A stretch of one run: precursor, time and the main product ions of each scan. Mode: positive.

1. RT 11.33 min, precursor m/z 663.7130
660.4446 999
660.1960 842
661.4561 512
660.7042 348
475.3033 334
216.9261 323
115.0813 306
90.9842 295
417.2645 292
504.3347 288
512.3323 288

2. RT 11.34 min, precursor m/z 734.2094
687.1378 999
731.4929 511
687.8146 503
540.3562 472
424.2705 458
686.8013 451
563.3785 409
395.2547 387
453.2944 367
496.3327 347
419.2671 345
505.3401 345
380.2516 343
731.1777 329
389.2509 320
467.3121 320
511.3299 316
569.3782 300
482.8145 294
723.4960 274
402.2648 260
482.3178 256
679.4673 253
732.4901 251
714.4656 240

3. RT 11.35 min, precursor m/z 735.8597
733.4916 999
733.2367 916
732.9883 654
733.7405 494
687.1418 447
687.4766 393
733.9854 305
447.2959 303
569.3781 297
686.8079 278
409.2668 276
453.2958 271
482.3155 270
621.4280 254
389.2502 251
438.2842 251
496.3283 247
117.0947 236
467.3112 232
402.2657 210
431.2809 210
505.3326 196
511.3388 196

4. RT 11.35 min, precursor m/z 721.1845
702.9813 999
718.4845 964
718.7368 916
701.4795 861
701.8271 781
389.2573 778
186.1262 775
717.4925 764
496.3282 709
703.2321 705
703.4717 699
431.2803 677
467.3132 677
703.7248 667
525.3552 636
718.9877 626
719.4845 615
518.3488 543
460.3047 525
703.9734 519
717.9819 512
702.4709 505
117.0951 494
175.1362 484
447.2953 484
496.8354 467
489.3283 453

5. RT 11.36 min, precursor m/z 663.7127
660.1967 999
661.4631 870
446.2909 587
660.4332 542
661.4101 432
226.9559 398
511.3544 388
661.9650 383

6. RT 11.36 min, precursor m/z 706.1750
686.8076 999
687.1396 911
703.2292 713
703.4767 557
687.4749 532
703.7343 445
702.9798 378
703.9796 255
687.8099 231
702.4810 160
702.8130 149
704.2282 99
692.2235 91
688.1466 76
685.9611 67
685.7148 63
702.1573 58
505.3379 50
467.3105 48
692.4745 46
703.4026 46
687.9688 44
679.4556 43
438.2951 42
703.8413 42
389.2479 41
612.4146 41

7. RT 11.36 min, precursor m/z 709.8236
706.4876 999
706.8229 817
706.1536 563
687.1399 560
686.8070 497
707.1539 409
687.4775 354
687.8101 230
707.4840 225
707.7280 117
688.1504 86
708.2189 63
707.9768 51
692.2230 50
706.9712 40
692.4671 36
691.9673 36
674.9517 36
708.1541 35
707.8287 33

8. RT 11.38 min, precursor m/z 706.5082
703.2263 999
687.1379 955
703.4767 904
686.8045 877
687.4714 670
702.9769 584
703.7249 451
687.8054 345
703.9798 230
702.8089 137
409.2654 115
496.3226 91
688.1410 88
692.4717 88
691.9552 80
704.2286 80
692.2189 76
704.4904 75
447.2935 71
438.2874 71
380.2515 70
703.1534 70
467.3059 63
505.3349 62
233.1787 60
117.0940 59

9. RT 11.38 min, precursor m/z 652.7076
649.4241 999
650.4222 606
649.1775 518
649.6819 503
649.9200 453
467.3138 385
650.9297 357
541.3573 343
359.2291 332
613.4075 325
649.3566 300
583.3958 289
591.3947 271

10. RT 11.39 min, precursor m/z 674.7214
496.3380 999
108.0921 833
409.2693 833
671.1957 705
255.1572 619
655.9531 576
99.0821 552
641.9457 515
389.2589 503
621.4145 472

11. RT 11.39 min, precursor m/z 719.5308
716.4863 999
717.7392 818
717.4924 792
717.2418 745
703.4771 659
447.2937 653
717.9874 582
716.1616 518
703.2194 516
431.2806 514
438.2843 472
402.2576 459
563.3796 423
716.9850 408
460.3012 397
525.3536 395
344.2190 362
496.8273 355
701.8262 353
703.9781 351
491.3234 344
389.2506 337
496.3351 324
375.2401 318

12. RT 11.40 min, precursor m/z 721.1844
431.2824 999
409.2700 997
489.3222 750
621.4136 728
460.3027 706
117.0957 687
717.9742 673
496.3289 641
431.7823 629
433.2757 585
679.4629 573
380.7493 561
438.2933 509
525.3572 502
703.2280 500
380.2460 492
703.7166 458
491.3273 456
665.4506 450
717.4828 418
703.4803 412
719.4753 404
447.2946 402

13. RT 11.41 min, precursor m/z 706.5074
703.4783 999
703.2256 878
687.1379 708
686.8035 592
703.7288 470
702.9725 465
687.4734 343
703.9758 250
438.2931 224
447.2954 171
389.2531 166
692.2192 140
687.8104 129
505.3351 129
467.3143 116
679.4611 110
692.4690 110
380.2454 107
409.2654 91
704.9728 87
688.2181 86
704.2253 80
688.1417 79
621.4152 78
554.3763 74
563.3763 73

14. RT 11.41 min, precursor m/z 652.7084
649.4300 999
650.4163 507
649.9313 477
380.2477 369
649.6854 358
650.9345 311

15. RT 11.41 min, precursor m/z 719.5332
717.4971 999
716.4960 924
438.2875 864
402.2604 821
380.2481 779
518.3442 724
489.3268 716
409.7738 707
716.9994 664
717.2347 630
717.9639 604
467.8117 593
496.3366 584
547.3668 570
717.7343 555
679.4564 515
716.8286 498
467.3148 490
505.3338 487
175.1404 475
563.3713 470
717.1649 470
621.4242 467

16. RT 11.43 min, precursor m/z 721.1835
460.3051 999
496.3336 918
438.2879 892
467.3114 864
409.2662 786
431.2884 786
547.3665 686
489.3255 679
718.2294 637
525.3514 599
380.2465 585
447.2906 570
375.2362 554
665.4431 537

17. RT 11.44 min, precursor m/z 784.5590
720.8298 999
783.0378 633
735.8526 611
735.5142 550
380.2521 472
226.9517 467
497.3268 462
706.4828 462
475.3172 430
721.1600 421
389.2486 379
555.3627 365

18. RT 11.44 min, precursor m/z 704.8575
703.2282 999
702.9758 683
701.8167 450
701.4750 290
438.2900 209
496.3318 202
467.3087 197
702.1468 195
409.2672 191
686.8063 176
447.2924 148
679.4591 147
621.4174 146
389.2547 141
313.1988 138
380.2503 137
505.3390 134
687.1412 129
525.3534 122
702.4797 122
525.8509 113
687.4755 112
563.3802 102
692.2155 102
467.8122 100
685.9615 94
685.7083 92
554.3799 91

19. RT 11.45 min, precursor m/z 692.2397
689.2189 999
674.9518 902
688.4777 876
689.4665 862
688.9638 605
688.7117 562
525.3550 459
675.1973 443
674.4490 440
689.7039 440
674.7029 382
175.1351 311
675.4528 303
690.4993 285
688.8038 271
690.2197 234
652.9246 228
371.2433 223

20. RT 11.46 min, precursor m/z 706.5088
703.4739 999
703.2282 750
703.7282 568
702.9778 525
467.3107 425
438.2928 326
686.8049 325
409.2683 310
679.4609 295
447.2930 280
389.2506 272
703.9751 250
496.3347 250
505.3360 241
117.0950 237
621.4172 233
380.2485 224
525.3536 212
687.1439 201
704.4998 187
563.3771 170
496.8322 168
467.8136 157
680.4621 151
157.1071 147
186.1303 146
692.4686 139

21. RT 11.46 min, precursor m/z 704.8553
703.2250 999
702.9763 695
701.8100 311
467.3128 274
438.2876 236
496.3347 226
447.2922 222
409.2681 202
702.1471 192
438.7875 186
679.4623 182
525.3474 164
389.2503 161
505.3393 157
686.8016 155
701.4727 152
175.1369 146
496.8367 145
467.8109 145
563.3796 145
621.4118 140
583.3951 133
351.2307 132
687.1405 126
331.2113 124
554.3791 119
702.4813 117
380.2462 116

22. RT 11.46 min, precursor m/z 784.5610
706.4795 999
735.5076 743
721.5033 738
706.1362 636
720.8343 576
706.8203 529
721.1511 491
707.1589 478
770.2086 452
497.3267 448
525.3511 435
460.2993 427
769.8690 423
410.2574 410
468.2983 371
671.4496 346
352.2196 329

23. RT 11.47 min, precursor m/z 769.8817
721.4945 999
720.8208 952
750.5223 865
706.4838 703
721.1691 552
706.1493 417
380.7493 383
489.8338 377
722.4880 370
233.1808 326
723.4801 320
767.4990 316
158.9658 306
753.5091 303
533.3558 293
766.5111 293
737.5068 289
226.9538 276
750.8310 276
366.2357 272
665.4589 266

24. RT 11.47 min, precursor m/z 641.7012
511.3333 999
639.4564 979
482.3228 826
638.7671 787
638.1849 768
639.4082 768
216.9245 759
519.8339 749
173.0999 739
627.4100 730

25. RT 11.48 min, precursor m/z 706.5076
703.2281 999
703.4778 683
496.3327 519
467.3101 517
438.2923 488
703.7291 448
389.2571 445
679.4604 437
525.3515 405
409.2683 402
702.9724 395
447.2919 392
563.3776 368
380.2489 345
505.3323 303
117.0947 298
621.4157 293
496.8350 290
467.8109 265
703.9720 246
99.0848 238
525.8524 210

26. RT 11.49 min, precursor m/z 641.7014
638.4492 999
639.4348 456
389.2731 399
638.1753 364

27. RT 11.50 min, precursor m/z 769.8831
721.1624 999
721.4960 793
706.4883 719
706.8185 625
706.1564 618
533.3544 347
720.8162 310
721.8317 293
496.3260 288
750.9961 268
417.2702 266
753.5027 251
233.1756 231
446.7957 224
447.2925 224
764.9594 219
467.3140 217
409.2722 209
504.8300 197
755.1932 197
504.3274 195
679.4810 195
620.4072 192
409.7705 190
767.8051 187

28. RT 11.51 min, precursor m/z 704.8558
703.2282 999
438.2920 663
409.2711 614
679.4646 599
389.2524 552
505.3338 551
702.9785 536
467.3117 533
525.3527 488
380.2492 477
496.3327 446
447.2922 427
563.3784 332
621.4180 299
438.7908 286
554.3696 253
554.8723 245
525.8564 238
701.8203 230
680.4633 229
186.1272 223
496.8366 221
117.0970 215
371.2473 211
409.7703 202
313.2003 198

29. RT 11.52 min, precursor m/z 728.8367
706.4871 999
706.1524 760
706.8206 659
707.1535 331
707.4926 144
710.9625 52
726.4894 49
707.8264 49
725.4948 47
711.2206 39
711.4770 36
725.8276 35

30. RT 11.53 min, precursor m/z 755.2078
706.1530 999
706.4888 833
706.8230 782
707.4925 305
711.4698 302
707.1606 285
753.5239 259
735.8359 228
447.2900 205
752.5201 204
736.1690 188
679.4586 177
409.2683 173
753.2706 162
511.3412 160
735.5132 148
710.9799 143
751.5137 142
739.4951 139
753.1827 137
714.4681 134
740.2480 123
99.0842 122
395.7571 122
230.1555 120
438.2930 120
503.3274 117

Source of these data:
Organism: Mus musculus
Instrument: impact
Method: LC-MS C18 positive ESI, maXis Impact
Material: feces
Infection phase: post
Extract: 50% methanol
Health: healthy
Time: day 49 post-infection
Treatment: uninfected control
Latitude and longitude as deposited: 32.84 N, 117.26 W
Keywords: Chagas, fecal, Trypanosoma cruzi
